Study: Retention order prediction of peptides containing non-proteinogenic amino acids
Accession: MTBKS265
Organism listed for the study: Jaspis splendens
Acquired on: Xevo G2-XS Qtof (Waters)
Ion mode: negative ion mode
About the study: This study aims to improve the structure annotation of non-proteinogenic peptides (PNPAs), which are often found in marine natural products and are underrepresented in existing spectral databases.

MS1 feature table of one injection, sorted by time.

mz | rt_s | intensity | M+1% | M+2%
255.061 | 665 | 6.6e2 | - | -
713.190 | 665 | 6.2e2 | - | -
184.859 | 665 | 3.2e2 | - | -
297.243 | 665 | 4.3e2 | 23 | -
383.704 | 665 | 2.5e2 | - | -
228.856 | 665 | 4.6e2 | - | -
199.850 | 665 | 4.7e2 | - | -
112.984 | 665 | 4.0e2 | - | -
325.188 | 665 | 2.6e2 | - | -
216.858 | 666 | 3.0e2 | - | -
299.264 | 666 | 4.1e2 | - | -
198.867 | 666 | 3.5e2 | - | -
325.195 | 666 | 3.4e2 | - | -
713.164 | 666 | 2.4e2 | - | -
269.206 | 666 | 2.5e2 | - | -
255.068 | 666 | 6.6e2 | - | -
144.928 | 666 | 6.7e2 | - | -
98.939 | 666 | 4.0e2 | - | -
182.985 | 666 | 3.0e2 | - | -
271.228 | 666 | 4.0e2 | - | -
99.932 | 666 | 3.1e2 | - | -
638.165 | 666 | 2.9e2 | - | -
297.242 | 667 | 4.8e2 | - | -
714.186 | 667 | 2.8e2 | - | -
285.246 | 667 | 2.8e2 | - | -
713.192 | 667 | 4.3e2 | - | -
271.223 | 667 | 3.3e2 | - | -
387.031 | 667 | 3.2e2 | - | -
557.119 | 667 | 3.7e2 | - | -
99.922 | 668 | 5.5e2 | - | -
199.861 | 668 | 3.3e2 | - | -
201.854 | 668 | 5.3e2 | - | -
377.276 | 668 | 2.5e2 | - | -
228.856 | 668 | 4.9e2 | - | -
486.072 | 668 | 2.7e2 | - | -
112.986 | 668 | 4.8e2 | - | -
102.931 | 668 | 2.8e2 | - | -
117.929 | 668 | 2.5e2 | - | -
99.932 | 668 | 4.2e2 | - | -
269.211 | 668 | 3.1e2 | - | -
216.855 | 669 | 2.8e2 | - | -
202.860 | 669 | 2.5e2 | - | -
198.865 | 669 | 3.1e2 | - | -
234.825 | 669 | 2.7e2 | - | -
202.855 | 669 | 2.4e2 | - | -
199.852 | 669 | 4.1e2 | - | -
299.260 | 669 | 3.1e2 | - | -
145.927 | 669 | 2.3e2 | - | -
228.857 | 669 | 3.6e2 | - | -
182.984 | 669 | 3.4e2 | - | -
184.866 | 669 | 4.9e2 | - | -
271.225 | 669 | 2.4e2 | - | -
714.196 | 670 | 5.2e2 | - | -
201.859 | 670 | 6.3e2 | - | -
98.940 | 670 | 4.6e2 | - | -
182.989 | 670 | 2.9e2 | - | -
713.178 | 670 | 3.7e2 | - | -
713.194 | 671 | 6.3e2 | 35 | -
637.162 | 671 | 4.3e2 | - | -
228.853 | 671 | 3.8e2 | - | -
115.925 | 671 | 6.1e2 | - | -
199.851 | 671 | 5.0e2 | - | -
184.860 | 671 | 4.0e2 | - | -
201.855 | 671 | 5.9e2 | - | -
638.153 | 671 | 4.8e2 | - | -
713.181 | 671 | 4.7e2 | - | -
112.986 | 671 | 4.2e2 | - | -
714.172 | 672 | 2.4e2 | - | -
297.237 | 672 | 2.4e2 | - | -
925.219 | 672 | 2.3e2 | - | -
297.245 | 672 | 3.8e2 | - | -
198.863 | 672 | 3.0e2 | - | -
102.933 | 672 | 2.6e2 | - | -
202.854 | 672 | 2.5e2 | - | -
184.865 | 673 | 4.3e2 | - | -
182.986 | 673 | 3.7e2 | - | -
637.157 | 673 | 4.9e2 | - | -
133.029 | 673 | 3.2e2 | - | -
198.860 | 673 | 2.6e2 | - | -
925.226 | 673 | 2.9e2 | - | -
713.188 | 673 | 5.2e2 | - | -
112.990 | 673 | 4.0e2 | - | -
269.208 | 673 | 3.2e2 | - | -
184.869 | 674 | 4.6e2 | 15 | -
117.926 | 674 | 2.6e2 | - | -
102.929 | 674 | 2.4e2 | - | -
198.870 | 674 | 2.8e2 | - | -
99.923 | 674 | 5.2e2 | - | -
201.869 | 674 | 3.6e2 | - | -
145.929 | 674 | 2.6e2 | - | -
255.080 | 674 | 3.3e2 | - | -
102.934 | 674 | 2.7e2 | - | -
101.938 | 675 | 6.5e2 | - | -
115.925 | 675 | 5.1e2 | - | -
182.992 | 675 | 4.0e2 | - | -
228.852 | 675 | 3.5e2 | - | -
98.940 | 675 | 3.4e2 | - | -
99.929 | 676 | 5.8e2 | - | -
713.195 | 676 | 3.8e2 | - | -
184.871 | 676 | 2.6e2 | - | -
299.254 | 676 | 4.3e2 | - | -
201.868 | 676 | 2.9e2 | - | -
99.934 | 676 | 2.7e2 | - | -
117.930 | 676 | 2.5e2 | - | -
182.986 | 676 | 2.4e2 | - | -
112.988 | 676 | 3.8e2 | - | -
714.184 | 676 | 2.6e2 | 48 | -
101.939 | 677 | 4.0e2 | - | -
98.944 | 677 | 3.7e2 | - | -
117.927 | 677 | 2.3e2 | - | -
228.855 | 677 | 4.4e2 | - | -
228.863 | 677 | 2.4e2 | - | -
713.188 | 677 | 5.2e2 | 42 | -
255.068 | 677 | 5.7e2 | - | -
184.862 | 677 | 4.3e2 | - | -
102.935 | 678 | 3.7e2 | - | -
199.857 | 678 | 3.5e2 | - | -
198.862 | 678 | 2.7e2 | - | -
202.858 | 678 | 4.3e2 | - | -
201.866 | 678 | 3.4e2 | - | -
182.987 | 678 | 2.8e2 | - | -
116.939 | 678 | 2.3e2 | - | -
713.181 | 678 | 4.1e2 | 32 | 41
101.940 | 678 | 2.4e2 | - | -
199.850 | 679 | 5.4e2 | - | -
133.029 | 679 | 2.8e2 | - | -
112.985 | 679 | 4.5e2 | - | -
145.932 | 679 | 2.6e2 | - | -
182.991 | 679 | 3.3e2 | - | -
228.853 | 679 | 4.2e2 | - | -
637.150 | 680 | 5.9e2 | - | -
102.931 | 680 | 4.3e2 | - | -
202.854 | 680 | 2.9e2 | - | -
182.987 | 680 | 2.9e2 | - | -
198.864 | 680 | 4.2e2 | - | -
216.852 | 680 | 3.4e2 | - | -
184.860 | 680 | 6.0e2 | 20 | -
713.187 | 680 | 4.6e2 | - | -
228.853 | 680 | 4.9e2 | 17 | -
112.982 | 680 | 3.8e2 | - | -
116.933 | 681 | 6.3e2 | - | -
637.160 | 681 | 5.1e2 | - | -
199.855 | 681 | 4.0e2 | - | -
102.934 | 681 | 3.5e2 | - | -
101.943 | 681 | 2.4e2 | - | -
198.866 | 681 | 4.7e2 | - | -
199.848 | 681 | 4.6e2 | - | -
202.859 | 681 | 2.6e2 | - | -
713.187 | 682 | 4.4e2 | - | -
182.993 | 682 | 2.6e2 | - | -
383.716 | 682 | 2.5e2 | - | -
184.872 | 682 | 3.5e2 | - | -
199.842 | 682 | 2.4e2 | - | -
198.864 | 683 | 5.0e2 | - | -
102.936 | 683 | 2.8e2 | - | -
202.856 | 683 | 2.8e2 | - | -
637.154 | 683 | 5.7e2 | 47 | -
102.931 | 683 | 2.9e2 | - | -
98.942 | 683 | 2.5e2 | - | -
99.931 | 683 | 3.1e2 | - | -
145.925 | 683 | 2.9e2 | - | -
101.931 | 684 | 6.8e2 | - | -
198.865 | 684 | 6.3e2 | - | -
199.847 | 684 | 4.8e2 | - | -
112.988 | 684 | 4.2e2 | - | -
383.705 | 684 | 2.6e2 | - | -
99.934 | 685 | 2.4e2 | - | -
184.859 | 685 | 5.5e2 | - | -
98.939 | 685 | 5.2e2 | - | -
184.871 | 685 | 3.4e2 | - | -
925.239 | 685 | 2.7e2 | - | -
199.856 | 685 | 5.9e2 | - | -
713.185 | 685 | 6.0e2 | - | -
145.926 | 685 | 2.6e2 | - | -
637.171 | 685 | 3.3e2 | - | -
198.862 | 685 | 4.5e2 | - | -
244.850 | 685 | 2.4e2 | - | -
182.988 | 687 | 3.1e2 | - | -
325.180 | 687 | 2.6e2 | - | -
184.860 | 687 | 4.5e2 | - | -
199.851 | 688 | 5.5e2 | - | -
228.854 | 688 | 4.3e2 | - | -
255.068 | 688 | 6.2e2 | - | -
145.925 | 688 | 2.7e2 | - | -
142.931 | 688 | 2.4e2 | - | -
101.929 | 688 | 3.5e2 | - | -
637.153 | 688 | 5.3e2 | - | -
112.989 | 688 | 2.8e2 | - | -
713.191 | 689 | 3.1e2 | - | -
202.860 | 689 | 2.8e2 | - | -
144.931 | 689 | 5.8e2 | - | -
713.176 | 689 | 3.3e2 | - | -
117.927 | 689 | 2.7e2 | - | -
133.032 | 689 | 2.5e2 | - | -
199.853 | 689 | 6.8e2 | - | -
637.134 | 689 | 2.4e2 | - | -
184.874 | 689 | 3.6e2 | - | -
102.930 | 689 | 3.2e2 | - | -
199.858 | 690 | 5.8e2 | - | -
202.861 | 690 | 3.2e2 | - | -
